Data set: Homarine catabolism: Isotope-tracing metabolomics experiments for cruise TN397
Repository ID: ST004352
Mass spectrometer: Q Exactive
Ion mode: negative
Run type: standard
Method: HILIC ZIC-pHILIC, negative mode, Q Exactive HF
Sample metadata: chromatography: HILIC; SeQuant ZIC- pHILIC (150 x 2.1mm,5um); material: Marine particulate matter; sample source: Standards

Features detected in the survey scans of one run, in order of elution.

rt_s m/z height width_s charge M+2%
1447 130.050 4.3e4 14 - -
1448 112.998 2.7e5 102 - -
1448 90.018 7.9e4 12 - -
1448 207.052 7.2e4 28 - -
1448 192.077 7.0e4 7 - -
1448 178.073 6.0e4 14 - -
1448 114.038 4.6e4 45 - -
1449 68.024 6.8e4 29 - -
1449 206.068 4.7e4 20 - -
1449 151.014 4.0e4 7 - -
1450 61.005 6.8e4 16 - -
1450 206.057 4.8e4 5 - -
1451 61.001 3.0e5 9 - -
1451 61.017 2.1e5 6 - -
1451 126.019 1.7e5 72 - -
1451 151.025 5.6e4 4 - -
1451 161.035 4.9e4 8 - -
1452 110.024 3.7e5 99 - -
1452 61.988 1.5e5 6 - -
1452 63.961 1.2e5 11 - -
1452 106.016 9.2e4 7 - -
1452 110.037 6.6e4 24 - -
1452 183.041 5.4e4 18 - -
1452 235.083 5.0e4 9 - -
1452 146.054 4.9e4 9 - -
1453 94.040 1.2e5 16 - -
1453 138.913 4.8e4 13 - -
1453 179.046 4.5e4 25 - -
1454 61.998 9.8e4 8 - -
1454 100.998 7.9e4 80 - -
1454 171.138 6.5e4 46 - -
1454 165.066 5.4e4 21 - -
1455 195.052 6.1e4 25 - -
1455 104.034 3.6e4 10 - -
1456 203.093 4.1e4 14 - -
1456 198.078 5.1e4 17 - -
1456 99.044 4.3e4 16 - -
1458 124.014 1.3e5 54 - -
1458 159.040 5.7e4 13 - -
1458 120.027 4.9e4 9 - -
1459 123.019 5.2e5 90 - -
1459 153.030 2.6e5 63 - -
1459 112.014 1.3e5 60 - -
1459 106.016 1.0e5 10 - -
1459 148.014 7.2e4 17 - -
1459 223.083 5.9e4 15 - -
1459 174.042 5.9e4 22 - -
1459 144.019 4.9e4 15 - -
1460 214.082 5.8e4 8 - -
1460 172.976 5.5e4 6 - -
1460 83.013 5.4e4 20 - -
1461 145.040 4.9e4 7 - -
1463 97.011 5.0e4 38 - -
1463 158.046 4.5e4 7 - -
1463 111.008 4.3e4 6 - -
1464 84.008 4.3e5 66 - -
1464 127.039 6.2e4 18 - -
1465 112.003 2.4e5 45 - -
1465 157.061 5.8e4 50 - -
1465 126.066 5.8e4 27 - -
1465 233.068 5.1e4 8 - -
1465 162.078 4.8e4 6 - -
1465 161.082 3.6e4 6 - -
1466 150.030 3.9e5 104 - -
1466 127.050 3.8e5 27 - -
1466 112.039 2.7e5 86 - -
1466 61.009 9.9e4 48 - -
1466 184.072 5.0e4 15 - -
1466 147.019 4.2e4 9 - -
1466 191.093 3.7e4 6 - -
1467 72.008 4.9e5 89 - -
1467 109.003 1.4e5 74 - -
1467 63.961 9.7e4 6 - -
1467 131.045 6.3e4 32 - -
1468 115.014 2.5e5 65 - -
1468 80.013 7.1e4 72 - -
1468 112.027 6.4e4 26 - -
1469 100.022 6.7e4 32 - -
1469 165.049 4.9e4 12 - -
1470 76.003 4.8e5 81 - -
1470 101.035 3.0e5 97 - -
1470 143.045 1.7e5 63 - -
1470 90.018 7.9e4 27 - -
1470 117.003 5.9e4 31 - -
1470 98.043 5.7e4 8 - -
1470 136.039 5.5e4 9 - -
1470 157.025 5.0e4 17 - -
1470 164.065 4.3e4 8 - -
1471 213.074 8.5e4 15 - -
1471 166.025 6.7e4 43 - -
1471 153.049 5.0e4 30 - -
1472 61.017 2.8e5 16 - -
1473 115.003 6.4e4 30 - -
1473 118.013 5.9e4 23 - -
1473 156.056 4.5e4 15 - -
1474 124.039 9.3e4 58 - -
1474 101.982 6.2e4 16 - -
1474 142.050 5.7e4 12 - -
1474 178.073 3.9e4 7 - -
1475 185.046 4.5e4 10 - -
1475 228.070 3.9e4 6 - -
1476 94.992 3.1e5 45 - -
1476 103.029 4.1e4 16 - -
1476 99.044 4.1e4 15 - -
1476 111.044 3.6e4 8 - -
1477 102.019 2.8e5 63 - -
1477 116.034 1.7e5 37 - -
1477 80.000 7.7e4 11 - -
1478 179.046 5.0e4 10 - -
1478 184.072 4.8e4 16 - -
1478 162.078 3.7e4 8 - -
1480 84.044 7.3e4 23 - -
1480 214.082 5.4e4 8 - -
1481 140.034 6.4e4 34 - -
1481 71.024 5.4e4 6 - -
1481 82.016 5.3e4 27 - -
1483 90.018 6.4e4 9 - -
1483 198.052 5.3e4 6 - -
1483 120.027 5.2e4 10 - -
1483 161.082 4.7e4 14 - -
1483 174.030 3.8e4 10 - -
1483 107.060 3.6e4 11 - -
1484 106.016 5.9e4 7 - -
1484 124.003 4.9e4 14 - -
1485 198.078 4.9e4 13 - -
1486 88.003 2.5e5 96 - -
1486 61.998 1.0e5 6 - -
1486 131.045 5.2e4 7 - -
1486 147.019 4.1e4 5 - -
1486 176.065 4.1e4 11 - -
1487 127.014 1.7e5 60 - -
1487 130.014 8.7e4 6 - -
1487 70.029 5.3e4 7 - -
1487 176.082 4.3e4 11 - -
1487 96.976 4.0e4 6 - -
1488 129.030 3.0e5 99 - -
1488 188.046 6.3e4 23 - -
1490 61.037 6.6e4 6 - -
1490 111.038 3.7e4 7 - -
1491 87.019 2.8e5 102 - -
1491 220.084 6.2e4 27 - -
1492 138.030 4.9e5 89 - -
1492 84.008 4.5e5 33 - -
1492 141.030 3.0e5 81 - -
1492 135.019 2.4e5 71 - -
1492 85.040 2.4e5 98 - -
1492 112.003 2.1e5 15 - -
1492 128.034 2.0e5 90 - -
1492 103.039 1.8e5 20 - -
1492 99.008 1.4e5 18 - -
1492 90.018 8.0e4 14 - -
1492 103.003 7.9e4 25 - -
1492 199.062 6.5e4 15 - -
1492 63.961 4.9e4 6 - -
1492 226.867 4.2e4 10 - -
1493 204.053 4.8e4 6 - -
1493 120.971 4.3e4 6 - -
1494 61.003 1.8e5 6 - -
1494 124.014 1.2e5 6 - -
1494 230.068 5.0e4 15 - -
1494 115.003 4.5e4 14 - -
1495 85.003 5.0e5 73 - -
1495 76.003 4.7e5 12 - -
1495 100.003 4.1e5 81 - -
1495 84.021 4.8e4 5 - -
1496 203.093 3.6e4 6 - -
1497 100.039 3.0e5 47 - -
